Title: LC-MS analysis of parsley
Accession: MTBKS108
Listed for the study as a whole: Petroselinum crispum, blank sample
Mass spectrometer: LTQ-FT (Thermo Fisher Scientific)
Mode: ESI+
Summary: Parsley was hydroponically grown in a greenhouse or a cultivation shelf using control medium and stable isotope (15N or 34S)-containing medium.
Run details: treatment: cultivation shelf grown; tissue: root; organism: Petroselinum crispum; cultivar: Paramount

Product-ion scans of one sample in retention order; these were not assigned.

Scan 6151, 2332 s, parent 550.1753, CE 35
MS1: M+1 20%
**LARGE (> 25 %)** 230.941, 248.875, 302.919, 321.199, 339.114, 389.195, 407.150, 425.021
**SMALL (≤ 25 %)** 199.025, 217.093, 260.892, 266.960, 273.033, 285.089, 302.245, 371.110, 374.152, 406.431, 424.271, 478.948, 497.103, 514.623

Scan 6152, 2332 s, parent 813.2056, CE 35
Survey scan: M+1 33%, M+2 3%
**LARGE (> 25 %)** 271.149, 519.265, 650.499, 651.191, 663.345, 681.184, 795.240
**SMALL (≤ 25 %)** 313.302, 415.104, 433.228, 546.836, 561.474, 565.392, 664.943, 680.093, 723.329, 737.308, 768.641, 788.775, 794.506, 795.855, 804.172

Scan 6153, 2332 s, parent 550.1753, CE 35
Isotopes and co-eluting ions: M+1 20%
**LARGE (> 25 %)** 230.945, 248.973, 302.967, 320.853, 339.092, 389.002, 406.906, 408.071, 424.968, 430.124
**SMALL (≤ 25 %)** 213.022, 232.039, 304.148, 321.977, 340.040, 374.117, 390.162, 424.289, 425.947, 478.938, 497.031, 532.538

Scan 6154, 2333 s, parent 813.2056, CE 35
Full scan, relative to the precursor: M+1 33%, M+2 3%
**LARGE (> 25 %)** 271.313, 520.275, 651.274, 652.217, 698.457, 796.294
**SMALL (≤ 25 %)** 272.213, 340.325, 433.273, 436.395, 519.421, 531.437, 595.236, 664.305, 681.373, 682.541, 718.370, 727.388, 743.930, 760.526, 779.673, 795.265

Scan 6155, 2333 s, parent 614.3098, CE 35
**LARGE (> 25 %)** 485.351, 552.429, 595.470, 596.360
**SMALL (≤ 25 %)** 216.041, 269.273, 326.729, 353.038, 364.417, 390.167, 404.407, 432.422, 434.193, 436.163, 451.392, 467.333, 482.513, 489.707, 539.661, 540.435, 554.245, 570.469

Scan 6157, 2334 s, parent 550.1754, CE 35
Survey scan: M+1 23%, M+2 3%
**LARGE (> 25 %)** 230.929, 248.857, 303.017, 320.871, 339.014, 388.994, 407.024, 408.096, 424.822
**SMALL (≤ 25 %)** 232.040, 273.122, 338.219, 340.049, 374.090, 390.117, 406.214, 425.938, 430.282, 479.136, 496.573, 497.193, 498.021

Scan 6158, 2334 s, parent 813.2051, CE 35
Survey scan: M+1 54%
**LARGE (> 25 %)** 271.948, 519.270, 651.213, 652.323, 682.182, 795.591
**SMALL (≤ 25 %)** 271.224, 340.224, 397.237, 403.142, 433.333, 453.250, 520.435, 634.361, 638.590, 664.174, 681.241, 727.095, 749.607, 752.572, 760.182, 796.310

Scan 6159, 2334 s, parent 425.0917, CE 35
**LARGE (> 25 %)** 389.106, 406.480, 407.268, 416.023
**SMALL (≤ 25 %)** 202.122, 231.037, 248.905, 262.200, 263.162, 302.954, 310.217, 321.199, 361.290, 362.378, 363.345, 365.159, 378.401, 379.238, 381.282, 388.221, 402.309, 408.292

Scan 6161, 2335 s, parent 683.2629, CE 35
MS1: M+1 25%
**LARGE (> 25 %)** 249.137, 363.013, 380.816, 542.732, 543.334, 647.372, 665.316
**SMALL (≤ 25 %)** 250.246, 375.153, 381.771, 459.209, 512.257, 521.164, 527.438, 545.343, 563.082, 616.336, 639.508, 646.554, 650.957, 651.638, 664.374

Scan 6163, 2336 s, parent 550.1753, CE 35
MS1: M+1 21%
**LARGE (> 25 %)** 230.977, 248.976, 320.939, 339.104, 389.054, 406.955, 424.948
**SMALL (≤ 25 %)** 199.089, 213.005, 260.910, 273.155, 302.990, 340.156, 370.958, 374.173, 390.118, 408.044, 424.277, 426.003, 478.979, 496.985, 514.796

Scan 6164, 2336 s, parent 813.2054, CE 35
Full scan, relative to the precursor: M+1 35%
**LARGE (> 25 %)** 271.171, 433.170, 434.430, 519.056, 520.292, 651.257, 652.157, 681.278, 682.169, 770.555, 796.426
**SMALL (≤ 25 %)** 272.245, 313.186, 415.308, 562.409, 587.137, 663.342, 664.218, 667.382, 699.379, 781.973, 801.562

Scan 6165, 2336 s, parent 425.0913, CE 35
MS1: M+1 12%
**LARGE (> 25 %)** 248.914, 263.120, 389.249, 406.372, 407.139
**SMALL (≤ 25 %)** 231.152, 262.037, 278.193, 285.230, 302.894, 310.211, 344.069, 350.912, 360.978, 362.212, 363.417, 365.302, 366.436, 378.097, 379.043, 408.247, 416.254

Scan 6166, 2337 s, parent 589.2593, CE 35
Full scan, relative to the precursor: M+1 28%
**LARGE (> 25 %)** 249.152, 380.929, 543.129
**SMALL (≤ 25 %)** 319.333, 324.902, 327.218, 363.124, 378.328, 380.312, 413.097, 456.353, 457.302, 464.423, 467.474, 503.230, 518.623, 558.398, 570.319, 571.279, 572.321

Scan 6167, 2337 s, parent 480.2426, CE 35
**LARGE (> 25 %)** 341.203, 359.215, 436.459, 462.315
**SMALL (≤ 25 %)** 160.911, 174.995, 193.110, 205.226, 234.937, 281.040, 282.220, 291.225, 300.147, 318.012, 323.216, 326.986, 351.359, 390.403, 418.039, 435.834, 444.341, 470.726

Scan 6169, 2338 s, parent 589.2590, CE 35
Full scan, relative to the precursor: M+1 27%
**LARGE (> 25 %)** 249.118, 363.148, 381.079, 543.110
**SMALL (≤ 25 %)** 245.255, 327.159, 338.907, 380.436, 394.742, 409.027, 413.171, 456.445, 474.181, 503.122, 525.373, 542.100, 553.249, 558.491, 570.609, 571.418, 579.663

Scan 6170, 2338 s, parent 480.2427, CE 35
**LARGE (> 25 %)** 341.191, 359.252, 436.309, 462.248
**SMALL (≤ 25 %)** 160.981, 187.037, 193.073, 235.027, 251.973, 281.079, 282.153, 300.096, 311.210, 323.038, 327.221, 351.244, 415.488, 416.383, 418.327, 434.479, 444.269, 462.979

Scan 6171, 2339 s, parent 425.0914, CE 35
**LARGE (> 25 %)** 389.089, 407.139
**SMALL (≤ 25 %)** 231.065, 249.303, 261.000, 262.038, 263.125, 281.183, 287.358, 302.980, 317.267, 319.182, 351.300, 361.935, 363.219, 378.819, 379.470, 381.003, 384.308, 387.786, 394.199, 408.135

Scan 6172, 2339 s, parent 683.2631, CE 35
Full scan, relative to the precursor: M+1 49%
**LARGE (> 25 %)** 249.084, 362.867, 381.010, 543.223, 632.559, 665.361
**SMALL (≤ 25 %)** 319.315, 393.221, 458.226, 459.314, 532.135, 544.745, 562.354, 563.349, 599.165, 611.402, 614.813, 617.985, 629.195, 647.166, 664.296, 673.797

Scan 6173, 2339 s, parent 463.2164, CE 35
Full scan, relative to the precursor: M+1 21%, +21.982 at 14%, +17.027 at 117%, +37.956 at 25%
**LARGE (> 25 %)** 301.134, 303.145, 331.118, 427.288, 444.375, 445.216
**SMALL (≤ 25 %)** 168.978, 211.083, 265.200, 287.244, 300.145, 333.741, 334.713, 377.207, 381.040, 398.460, 403.277, 416.790, 419.122, 420.215, 441.042, 454.182

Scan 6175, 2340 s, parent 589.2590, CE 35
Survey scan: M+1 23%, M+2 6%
**LARGE (> 25 %)** 249.120, 363.199, 380.998, 543.146
**SMALL (≤ 25 %)** 319.294, 325.201, 327.197, 380.121, 413.208, 455.406, 456.353, 457.461, 503.279, 525.240, 558.425, 569.852, 570.458, 571.458

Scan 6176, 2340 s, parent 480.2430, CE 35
**LARGE (> 25 %)** 341.138, 359.101, 436.336, 462.333
**SMALL (≤ 25 %)** 160.927, 187.122, 193.148, 205.217, 216.884, 235.049, 252.019, 281.095, 282.150, 294.849, 300.074, 311.220, 323.225, 329.179, 351.394, 434.437, 444.401, 463.323

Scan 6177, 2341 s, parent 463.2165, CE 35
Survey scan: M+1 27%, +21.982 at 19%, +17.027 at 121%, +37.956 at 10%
**LARGE (> 25 %)** 301.112, 303.213, 331.079, 444.501, 445.268
**SMALL (≤ 25 %)** 211.005, 283.172, 315.256, 334.326, 341.251, 359.086, 377.341, 381.854, 400.492, 409.038, 416.980, 419.289, 426.386, 427.347, 433.148, 446.182, 450.926

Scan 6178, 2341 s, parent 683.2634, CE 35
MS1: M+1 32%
**LARGE (> 25 %)** 249.186, 271.094, 380.936, 543.192, 647.362, 652.401, 664.547, 665.350
**SMALL (≤ 25 %)** 363.256, 457.167, 458.299, 507.061, 521.319, 525.373, 536.083, 545.240, 550.405, 563.336, 587.330, 602.353, 611.446, 616.418

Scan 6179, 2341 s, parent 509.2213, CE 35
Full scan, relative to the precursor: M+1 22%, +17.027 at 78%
**LARGE (> 25 %)** 491.329
**SMALL (≤ 25 %)** 152.133, 161.157, 185.190, 249.201, 259.134, 333.290, 344.018, 347.216, 379.104, 380.139, 415.184, 435.836, 444.878, 455.156, 465.370, 473.189, 474.389, 478.700, 481.063, 490.341, 500.711

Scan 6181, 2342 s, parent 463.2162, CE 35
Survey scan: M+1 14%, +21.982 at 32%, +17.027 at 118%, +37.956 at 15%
**LARGE (> 25 %)** 301.170, 303.271, 331.087, 444.988
**SMALL (≤ 25 %)** 169.034, 265.232, 282.999, 308.137, 334.332, 345.338, 358.412, 377.237, 399.314, 401.335, 416.239, 417.226, 419.482, 427.405, 430.725, 446.533, 451.276, 454.293

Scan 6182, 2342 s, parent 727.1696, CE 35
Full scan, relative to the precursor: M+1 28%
**LARGE (> 25 %)** 271.231, 314.188, 317.006, 433.375, 478.651, 479.469, 565.053, 594.635, 595.319, 602.398, 622.762, 635.494, 660.050, 682.026, 704.448, 709.269
**SMALL (≤ 25 %)** 293.133, 437.206, 547.243, 597.921, 605.797, 710.077

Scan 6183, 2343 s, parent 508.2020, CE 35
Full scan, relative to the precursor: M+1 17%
**LARGE (> 25 %)** 491.227
**SMALL (≤ 25 %)** 151.878, 184.993, 258.155, 295.332, 325.369, 329.192, 330.288, 333.356, 334.219, 347.229, 379.952, 390.043, 444.368, 445.391, 447.361, 448.398, 449.653, 473.478, 487.080, 497.486, 500.595

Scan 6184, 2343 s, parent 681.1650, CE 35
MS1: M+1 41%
**LARGE (> 25 %)** 457.184, 645.276, 663.250
**SMALL (≤ 25 %)** 271.133, 311.296, 312.198, 324.251, 342.250, 355.299, 433.175, 475.112, 519.316, 523.273, 543.133, 561.140, 567.262, 585.087, 597.299, 609.402, 615.212, 627.342, 662.539

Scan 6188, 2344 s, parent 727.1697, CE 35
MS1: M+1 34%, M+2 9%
**LARGE (> 25 %)** 317.251, 433.214, 479.308, 565.196, 595.119, 597.424, 708.707
**SMALL (≤ 25 %)** 271.160, 305.163, 415.495, 429.428, 439.387, 475.449, 478.225, 482.513, 548.450, 564.407, 624.502, 647.258, 665.723, 681.411, 683.749

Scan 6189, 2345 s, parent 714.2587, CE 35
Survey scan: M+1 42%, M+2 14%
**LARGE (> 25 %)** 679.137, 695.636, 696.562
**SMALL (≤ 25 %)** 311.146, 323.192, 334.262, 486.366, 528.356, 538.255, 551.346, 554.964, 582.314, 599.278, 612.568, 623.322, 650.841, 677.464, 678.451, 686.602, 692.577, 698.340, 705.378
